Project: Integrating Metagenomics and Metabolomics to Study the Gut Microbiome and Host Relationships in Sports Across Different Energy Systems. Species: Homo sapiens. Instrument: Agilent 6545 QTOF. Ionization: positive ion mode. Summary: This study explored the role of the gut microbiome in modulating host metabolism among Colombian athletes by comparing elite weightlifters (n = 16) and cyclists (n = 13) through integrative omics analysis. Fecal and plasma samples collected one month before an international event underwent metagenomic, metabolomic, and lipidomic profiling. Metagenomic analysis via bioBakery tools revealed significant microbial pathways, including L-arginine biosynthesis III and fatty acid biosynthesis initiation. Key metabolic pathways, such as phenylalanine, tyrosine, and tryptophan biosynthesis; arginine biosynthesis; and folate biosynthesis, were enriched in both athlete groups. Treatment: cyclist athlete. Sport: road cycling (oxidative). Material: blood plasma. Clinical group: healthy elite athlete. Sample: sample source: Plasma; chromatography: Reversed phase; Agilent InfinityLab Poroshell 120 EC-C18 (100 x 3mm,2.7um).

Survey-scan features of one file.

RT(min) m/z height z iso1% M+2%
17.89 702.214 5.8e3 - - -
17.89 799.541 5.4e3 2 54 -
17.89 637.469 5.1e3 2 47 -
17.89 703.214 4.4e3 - - -
17.89 704.214 3.6e3 1 53 -
17.89 89.060 3.4e3 - - -
17.89 778.575 3.0e3 - - -
17.89 728.559 3.0e3 - - -
17.89 952.481 2.6e3 - - -
17.89 720.592 2.6e3 - - -
17.89 121.064 2.4e3 - - -
17.89 796.730 2.1e3 - - -
17.89 708.544 2.1e3 - - -
17.91 59.049 5.7e3 - - -
17.91 813.040 2.8e3 2 111 -
17.91 586.454 2.4e3 - - -
17.91 90.933 2.2e3 - - -
17.91 896.453 2.2e3 - - -
17.92 888.518 4.8e3 1 63 58
17.92 184.087 2.7e3 - - -
17.92 866.502 2.1e3 - - -
17.94 860.498 8.3e3 1 54 -
17.94 102.954 4.6e3 - - -
17.94 727.575 2.6e3 - - -
17.94 1032.425 2.4e3 - - -
17.94 1010.430 1.9e3 - - -
17.94 717.584 1.9e3 - - -
17.94 812.742 1.9e3 - - -
17.96 252.858 6.6e3 - - -
17.96 250.863 6.1e3 - - -
17.96 653.429 4.0e3 1 43 52
17.96 729.646 2.7e3 - - -
17.96 801.042 2.5e3 2 95 -
17.96 1008.426 2.5e3 - - -
17.96 1034.428 2.4e3 - - -
17.96 753.568 2.2e3 - - -
17.96 485.358 2.1e3 - - -
17.96 907.491 1.7e3 - - -
17.96 150.864 1.6e3 - - -
17.97 615.456 5.9e3 2 73 -
